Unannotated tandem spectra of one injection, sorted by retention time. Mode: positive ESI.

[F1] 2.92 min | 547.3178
299.176 100
300.183 74
423.252 19
301.185 18
424.259 12
253.171 5
299.133 5
408.239 4
421.245 4
425.259 4
321.203 4
179.107 4
337.173 3
258.105 3

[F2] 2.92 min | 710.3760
585.311 100
293.125 39
586.313 31
708.389 31
459.210 20
584.296 19
460.221 16
285.132 16
511.275 16
524.275 16
418.220 15
219.018 15
356.108 14
456.166 14

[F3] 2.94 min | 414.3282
112.075 100
161.131 56
273.222 36
255.210 34
398.342 20
331.218 19
313.206 16
199.145 14
181.069 14
396.337 13
117.071 13
252.106 13
337.203 12
143.081 11

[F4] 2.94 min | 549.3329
424.262 100
301.192 91
426.276 83
299.175 38
425.264 28
427.280 19
300.184 18
302.195 17
166.086 4
428.281 4

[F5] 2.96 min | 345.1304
201.047 100
166.078 54
203.045 28
165.071 21
202.050 13
167.081 8

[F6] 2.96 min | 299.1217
107.048 100
133.064 61
145.065 42
105.070 19
134.068 10
146.069 10
248.081 9
103.054 9
159.081 7
144.054 6
149.062 6
263.122 6
217.099 6
235.116 6

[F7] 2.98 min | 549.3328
300.184 100
299.176 48
301.187 20
425.268 18
424.261 11
426.273 6

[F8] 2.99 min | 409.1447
206.037 100
208.061 83
220.053 77
238.063 51
334.085 45
170.060 29
165.011 28
248.048 28
294.090 27
260.048 25
377.128 17
222.050 16
178.041 15
240.062 14

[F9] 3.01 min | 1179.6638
437.307 100
455.317 99
481.297 80
409.312 68
453.304 62
391.303 49
438.308 42
419.294 39
187.149 34
471.317 32
456.323 32
435.292 31
454.309 30
173.134 30

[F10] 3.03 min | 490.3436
430.332 100
273.222 66
412.323 39
383.295 36
161.133 27
431.336 26
255.212 24
472.345 16
274.226 15
413.327 11
121.064 9
384.299 8
178.122 8
165.092 7

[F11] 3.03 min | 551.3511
426.276 100
301.191 60
300.184 38
427.281 25
299.176 16
302.195 11
549.346 6
425.269 5
428.283 3

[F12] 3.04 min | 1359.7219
437.305 100
455.317 56
203.180 39
235.134 36
201.164 32
391.302 32
453.299 31
438.309 29
187.150 29
481.294 28
419.298 27
439.321 20
435.294 18
499.305 17

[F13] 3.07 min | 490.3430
430.333 100
273.222 54
412.323 33
383.296 30
431.337 29
255.211 21
161.132 19
472.344 15
274.226 11
413.326 10
384.299 9
121.064 6
161.096 6
165.091 5

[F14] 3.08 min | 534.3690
474.360 100
299.238 41
475.363 35
456.348 33
427.323 28
317.250 27
516.369 18
281.228 13
178.124 10
428.328 10
457.356 9
161.132 9
300.241 8
318.255 7

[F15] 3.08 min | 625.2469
622.032 100
623.035 34
540.010 15
477.990 6
558.019 5
541.013 4
475.996 4
455.990 4
393.973 3

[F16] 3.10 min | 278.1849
191.086 100
218.110 62
233.134 53
205.101 50
117.069 40
179.086 35
105.069 34
178.078 33
203.086 33
204.094 31
155.086 28
192.091 25
91.053 21
129.069 16

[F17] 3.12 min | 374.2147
250.147 100
249.139 64
235.124 47
221.106 41
220.102 26
251.152 24
247.933 11
236.124 10
100.968 9
190.997 7
353.964 7
254.930 6
228.970 6
234.122 6

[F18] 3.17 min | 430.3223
412.323 100
413.324 27
112.076 17
414.335 14
271.206 13
124.112 4
84.082 3

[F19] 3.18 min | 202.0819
145.064 100
155.061 88
117.069 48
115.055 31
127.053 31
103.055 21
116.058 8
126.046 7
156.067 6
146.066 6
104.061 5
145.032 4
128.063 4
132.947 3

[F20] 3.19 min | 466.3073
337.254 100
412.288 80
213.164 59
209.133 56
319.241 50
227.144 46
413.288 40
227.181 39
158.081 34
211.149 29
199.152 27
338.259 26
229.157 25
159.116 24

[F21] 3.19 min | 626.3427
623.035 100
624.036 32
541.012 10
414.300 8
622.029 4
559.025 4
478.996 4
540.012 4
394.973 3
542.019 3
477.994 3

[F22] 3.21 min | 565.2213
265.087 100
291.065 45
247.076 35
266.090 30
263.070 15
402.174 14
219.083 12
121.064 12
237.092 12
292.071 8
147.042 7
403.177 7
164.076 7
264.075 6

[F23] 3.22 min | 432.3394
414.337 100
415.339 24
430.331 24
412.319 22
255.211 12
271.203 12
161.132 11
413.315 11
273.223 9
112.076 9
162.130 9
147.120 8
145.098 6
274.229 5

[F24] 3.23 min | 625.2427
622.030 100
623.034 32
540.008 15
325.108 15
351.087 8
477.991 6
558.020 6
307.097 5
541.012 5
393.972 4
475.995 4
455.989 3
326.111 3
331.955 3

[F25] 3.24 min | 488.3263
428.317 100
271.204 79
410.304 49
381.279 35
429.319 31
161.131 29
470.326 21
430.331 18
161.097 14
272.209 11
273.223 11
121.060 9
382.286 9
165.091 8

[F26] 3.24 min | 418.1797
244.095 100
289.130 37
130.065 28
245.100 13
290.139 6
274.101 5
243.085 4
145.100 4
95.083 4
131.075 3
187.069 3
415.341 3
246.107 3
273.221 3

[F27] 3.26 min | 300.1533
169.064 100
141.070 80
197.060 36
215.069 26
131.048 17
142.073 15
187.074 15
138.092 13
170.070 9
103.052 8
115.052 7
147.043 5
198.058 5
243.151 5

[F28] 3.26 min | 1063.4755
445.294 100
446.298 24
607.345 14
427.287 11
331.228 11
325.113 10
163.058 10
295.103 10
145.047 8
447.298 5
428.284 5
313.215 5
409.275 4
608.364 3

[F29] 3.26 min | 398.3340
396.326 100
115.959 14
98.093 12
151.982 6
333.945 5
133.969 5

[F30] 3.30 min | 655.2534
351.084 100
325.107 99
177.053 59
326.109 31
307.101 28
293.082 25
308.075 20
201.053 19
265.091 14
323.095 13
292.076 11
261.053 10
194.075 9
91.054 9

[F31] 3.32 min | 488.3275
428.315 100
271.205 78
410.305 37
381.279 32
429.319 28
161.131 26
272.209 14
470.326 12
382.281 10
411.309 9
161.095 8
165.090 7
430.326 7
121.064 6

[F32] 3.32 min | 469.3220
187.147 100
201.164 84
219.173 66
405.313 59
185.131 56
175.148 55
159.116 53
203.143 49
213.162 45
133.098 44
199.150 41
173.131 37
147.113 36
119.085 34

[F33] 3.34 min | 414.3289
396.326 100
253.195 87
271.204 66
397.329 30
157.100 29
159.116 28
147.115 27
175.111 25
254.197 24
272.205 17
126.126 15
109.098 15
133.101 13
121.099 13

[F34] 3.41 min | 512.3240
184.073 100
104.106 29
512.330 14
124.998 7
258.107 5
494.332 4
185.077 4
165.089 3

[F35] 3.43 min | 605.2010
480.130 100
481.131 34
315.048 27
406.091 9
482.133 8
479.122 7
316.050 7
168.102 4
434.128 4
605.209 4
126.086 3
480.247 3
603.219 3
289.141 3

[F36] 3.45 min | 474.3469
414.335 100
273.220 84
385.310 29
255.209 26
415.340 26
161.132 21
274.224 19
149.095 14
396.329 12
456.346 9
163.111 7
386.313 6
131.085 6
162.131 5

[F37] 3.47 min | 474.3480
273.221 100
414.336 82
161.132 33
255.210 28
415.339 27
385.311 23
274.225 22
149.094 19
396.327 19
163.111 14
456.346 10
131.084 7
386.312 7
147.114 6

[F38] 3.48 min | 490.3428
430.331 100
273.220 45
255.210 31
431.334 29
383.293 28
412.319 27
472.342 14
384.298 9
274.224 8
413.323 8
256.214 7
161.131 7
161.096 6
165.090 5

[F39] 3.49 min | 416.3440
161.131 100
273.221 92
398.341 86
255.210 74
399.344 24
147.115 18
274.224 16
256.213 15
162.134 13
159.115 13
126.126 10
114.089 8
173.132 7
145.100 7

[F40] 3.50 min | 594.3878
306.155 100
304.138 44
144.100 26
107.084 20
288.143 12
135.115 11
305.141 10
180.101 10
119.085 10
307.156 9
95.084 8
163.148 7
84.079 7
246.134 7

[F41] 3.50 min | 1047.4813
429.298 100
591.341 29
411.291 25
430.301 24
163.059 22
155.070 19
315.229 18
295.102 14
592.372 12
325.111 12
217.070 10
173.080 10
274.091 8
145.043 8

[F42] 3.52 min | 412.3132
394.307 100
269.187 90
161.131 67
149.131 55
273.221 44
126.130 41
395.311 39
270.191 35
398.350 30
105.070 30
114.091 30
255.213 26
159.078 24
159.115 24

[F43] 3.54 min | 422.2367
130.064 100
180.101 36
168.101 29
293.185 6
131.066 5
108.080 5
169.104 4
150.091 4
295.146 3

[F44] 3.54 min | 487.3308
430.331 100
273.221 51
383.296 38
412.317 31
472.341 30
255.210 24
187.146 22
205.158 20
159.115 18
189.163 16
201.165 16
185.131 15
119.083 14
133.100 13

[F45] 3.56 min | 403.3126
401.361 100
400.355 88
253.197 8
171.113 8
385.308 8
255.208 7
145.098 6
187.147 6
213.162 6
173.133 6
199.146 5
227.180 5
183.114 5
143.084 5

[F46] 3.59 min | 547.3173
422.243 100
255.149 38
423.246 28
256.151 7
362.221 4
424.250 3

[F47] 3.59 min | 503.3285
255.186 100
256.190 53
257.198 12
379.261 12
380.267 11
273.221 11
444.300 6
445.313 4
241.168 4
501.321 4

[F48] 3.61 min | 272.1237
201.054 100
135.041 52
143.049 46
115.052 41
202.061 16
171.043 16
159.043 13
173.049 12
137.083 9
93.065 6
172.052 5
119.084 5
159.118 5
198.098 4

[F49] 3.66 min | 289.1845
243.148 100
258.172 63
228.127 59
259.144 36
257.162 31
229.130 27
199.084 26
213.102 24
244.150 22
214.108 16
229.164 10
245.127 10
274.164 9
200.092 8

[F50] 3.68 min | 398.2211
133.969 100
257.210 80
396.335 57
151.977 36
339.223 36
115.957 33
156.973 27
331.954 27
195.115 25
289.105 24
133.101 23
113.965 23
234.969 22
337.210 22

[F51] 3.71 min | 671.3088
509.270 100
365.107 29
269.119 26
284.117 24
421.122 21
511.180 21
339.187 21
85.022 20
233.050 19
121.066 19
387.202 18
264.140 18
602.040 17

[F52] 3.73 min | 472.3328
271.207 100
412.320 89
383.294 29
394.307 23
149.092 23
413.317 20
131.083 19
272.211 17
121.100 16
175.150 15
159.117 15
161.131 13
107.084 12
454.323 11

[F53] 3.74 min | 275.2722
256.264 100
230.248 32
257.268 32
137.060 19
102.089 17
88.072 16
212.238 10
106.081 10
245.164 6
203.938 6
143.080 5
201.132 5
229.234 5
231.149 5

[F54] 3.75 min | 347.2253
175.086 100
221.091 75
149.069 45
218.080 43
287.210 35
192.065 33
159.065 23
244.207 20
146.059 19
130.065 14
158.061 14
330.203 14
161.073 13
270.180 12

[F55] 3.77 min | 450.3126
414.300 100
339.268 99
201.163 75
321.257 69
215.179 53
149.132 38
213.163 36
415.305 35
161.131 32
159.114 32
189.164 30
158.079 30
177.125 27
175.146 27

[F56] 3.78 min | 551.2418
233.188 100
215.182 49
205.195 27
325.234 24
234.190 18
149.128 16
135.118 15
173.131 13
257.167 13
121.097 12
119.082 11
131.088 11
159.112 11
307.226 11

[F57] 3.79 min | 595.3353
180.101 100
181.104 12
303.169 11
470.266 6
345.178 5
124.074 3

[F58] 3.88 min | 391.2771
215.179 100
327.268 41
201.164 29
355.262 24
187.147 24
213.165 22
199.146 21
309.258 21
147.115 19
159.117 19
133.101 18
107.083 17
145.101 16
161.133 16

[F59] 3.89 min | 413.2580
159.116 100
321.256 89
175.151 83
229.155 68
109.098 65
271.202 59
211.147 56
207.101 56
163.107 53
175.025 53
339.269 50
187.146 50
145.103 48
185.131 46

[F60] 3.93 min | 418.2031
130.063 100
289.154 60
229.135 40
301.155 35
201.162 19
147.113 19
133.099 17
159.116 17
255.209 16
415.333 15
285.127 14
213.164 12
416.345 12
161.132 11

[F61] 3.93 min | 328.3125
188.162 100
186.223 90
175.039 67
112.074 34
119.050 32
185.056 29
189.163 24
215.077 24
147.040 24
187.228 23
209.135 23
171.114 22
151.106 19
243.062 19

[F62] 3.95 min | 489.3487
205.158 100
201.163 72
189.162 60
407.330 39
219.174 33
187.146 32
203.176 29
425.337 28
207.173 23
177.162 23
159.114 17
175.146 17
161.132 17
408.335 14

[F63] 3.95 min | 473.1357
205.157 100
175.149 59
201.160 48
145.102 44
407.325 44
187.149 39
177.166 36
203.145 34
219.175 34
191.180 32
133.096 30
203.181 30
206.162 30
189.160 30

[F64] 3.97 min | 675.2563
660.238 100
661.243 97
662.235 57
643.248 50
557.197 47
555.195 31
645.205 29
573.203 28
299.115 24
644.244 24
645.270 23
673.312 22
574.208 21
243.085 21

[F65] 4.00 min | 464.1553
270.139 100
256.127 42
296.157 41
282.136 40
297.160 33
386.192 32
268.124 30
257.131 24
201.081 22
384.176 16
271.137 16
184.075 15
254.114 15
241.099 13

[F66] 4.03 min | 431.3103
133.063 100
271.208 50
253.195 38
289.214 29
255.215 23
413.304 19
133.102 18
281.231 16
159.116 16
395.298 12
239.177 11
171.118 11
254.200 11
215.182 11

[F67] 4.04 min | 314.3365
314.341 100
186.222 28
174.186 11
187.225 8
237.099 5
213.113 4
171.119 4
105.066 4

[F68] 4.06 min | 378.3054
305.294 100
332.306 48
378.310 42
306.298 28
334.324 14
95.055 13
109.102 10
110.068 9
333.305 9
331.210 8
109.067 8
149.007 8
115.957 8
122.082 7

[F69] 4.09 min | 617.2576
283.019 100
335.258 42
540.009 30
558.021 13
284.025 11
475.998 9
415.974 8
455.991 7
617.266 6
477.989 6
187.154 6
289.945 6
336.259 6
494.140 6

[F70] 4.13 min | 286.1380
201.054 100
135.043 24
115.053 22
143.048 22
171.044 21
202.057 13
173.059 8
159.043 5

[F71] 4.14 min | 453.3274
201.164 100
187.147 48
215.178 42
213.164 41
189.164 39
175.148 39
121.100 34
145.100 33
159.117 33
219.173 26
147.114 23
135.116 23
119.083 23
202.165 22

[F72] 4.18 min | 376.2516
302.185 100
292.201 95
209.128 60
293.186 52
275.177 42
218.128 31
208.143 21
303.187 17
358.249 12
219.116 10
210.133 9
126.054 9
357.280 8
147.116 8

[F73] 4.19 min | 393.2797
376.259 100
302.185 19
377.266 18
292.202 12
293.186 12
275.175 7
209.128 7
358.247 4
303.190 4

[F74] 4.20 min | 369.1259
177.054 100
145.028 81
253.084 30
285.113 20
161.058 18
117.032 17
178.058 15
149.059 14
146.033 13
225.091 10
254.091 8
175.075 8
136.052 7
151.074 7

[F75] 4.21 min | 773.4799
398.241 100
399.248 19
398.192 11
289.151 8
473.236 7
291.174 6
193.098 6
295.118 6
334.204 6
337.115 5
441.242 5

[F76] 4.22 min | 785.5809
357.277 100
358.283 20
339.269 19
215.177 10
415.283 8
359.279 8
391.110 6
358.251 6
175.148 6
135.112 6
321.263 5
223.157 5
248.174 5
398.240 5

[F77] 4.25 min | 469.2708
307.227 100
121.099 52
97.028 41
149.131 33
215.182 32
107.083 30
93.068 30
131.083 28
109.100 27
145.101 27
85.027 24
233.187 23
159.117 23
308.229 21

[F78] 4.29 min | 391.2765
309.257 100
145.100 71
355.263 47
199.147 35
215.179 29
213.164 28
201.163 27
149.132 26
337.253 22
147.116 20
310.262 19
159.116 17
227.179 17
161.132 14

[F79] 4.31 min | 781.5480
355.263 100
373.271 85
309.257 76
356.264 45
374.275 22
391.287 21
337.251 20
310.259 15
145.098 12
338.246 11
245.152 7
215.177 7
357.270 7
123.038 7

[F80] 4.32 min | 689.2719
689.280 100
658.266 24
671.265 21
659.262 19
657.257 18
672.294 10
672.261 8
660.266 8
602.022 7
540.008 7
630.233 6
643.237 6
628.245 6
557.197 6

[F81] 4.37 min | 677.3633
261.221 100
243.210 24
335.259 23
262.223 19
353.268 17
135.115 12
149.132 10
173.132 9
121.100 8
279.232 8
163.146 7
159.116 7
161.132 6
187.147 6

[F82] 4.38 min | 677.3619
261.221 100
243.211 26
335.258 23
262.224 19
353.267 16
149.131 13
135.116 12
121.100 10
187.147 10
163.147 10
173.132 9
109.100 8
161.131 8
279.233 8

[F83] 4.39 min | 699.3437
699.354 100
537.303 12
358.163 4
538.302 3
347.093 2
421.130 1
358.665 1
277.139 1
365.109 1
359.164 1
156.035 1
177.008 1
293.053 1
697.367 1

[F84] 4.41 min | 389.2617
147.115 100
325.252 91
145.099 56
213.164 43
199.147 41
197.131 34
211.147 32
159.116 32
307.241 30
353.245 27
335.236 23
161.132 22
243.139 20
157.102 19

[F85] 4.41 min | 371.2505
268.263 100
269.265 21
147.116 14
325.252 13
185.134 8
199.147 7
159.116 7
197.128 6
145.101 6
213.163 6
177.051 5
247.135 4
307.239 4
277.191 4

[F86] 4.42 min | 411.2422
167.095 100
169.096 51
137.056 50
197.136 39
196.096 38
340.211 38
252.187 38
109.099 37
157.097 36
168.101 34
265.146 34
393.180 33
241.046 32
337.202 32

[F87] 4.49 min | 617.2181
300.990 100
282.978 79
317.177 62
540.002 43
264.968 32
335.187 24
558.018 24
375.027 20
391.212 16
477.990 15
219.018 13
357.012 12
242.981 11
301.992 11

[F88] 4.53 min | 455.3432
285.241 100
191.177 29
189.162 24
119.084 23
201.162 23
135.118 18
286.243 18
98.985 15
161.132 15
107.081 14
145.100 14
203.178 14
109.098 13
187.150 13

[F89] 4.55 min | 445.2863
427.283 100
409.271 53
301.178 32
428.283 29
265.158 28
227.142 28
331.226 28
165.127 26
283.168 24
173.093 22
109.063 20
181.120 19
161.095 19
185.131 19

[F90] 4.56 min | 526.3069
309.256 100
355.261 45
337.250 26
145.099 25
310.260 22
201.162 12
199.148 12
215.177 11
161.131 11
245.152 11
149.131 10
147.116 10
213.162 10
319.242 9

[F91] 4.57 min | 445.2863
427.282 100
409.272 53
227.141 30
301.178 29
173.096 27
331.225 27
428.287 25
165.126 24
265.158 23
283.168 22
311.200 21
181.122 21
121.063 21
109.063 20

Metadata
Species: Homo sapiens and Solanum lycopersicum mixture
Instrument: maXis
Extract: 70/30 methanol/water, SPE Oasis HLB
Material: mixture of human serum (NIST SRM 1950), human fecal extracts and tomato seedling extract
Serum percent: 25
Dataset: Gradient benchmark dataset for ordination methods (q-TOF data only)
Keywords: Non targeted LC-MS/MS, metabolomics, Benchmarking dataset, Gradient benchmarking dataset, Pyramid benchmarking dataset
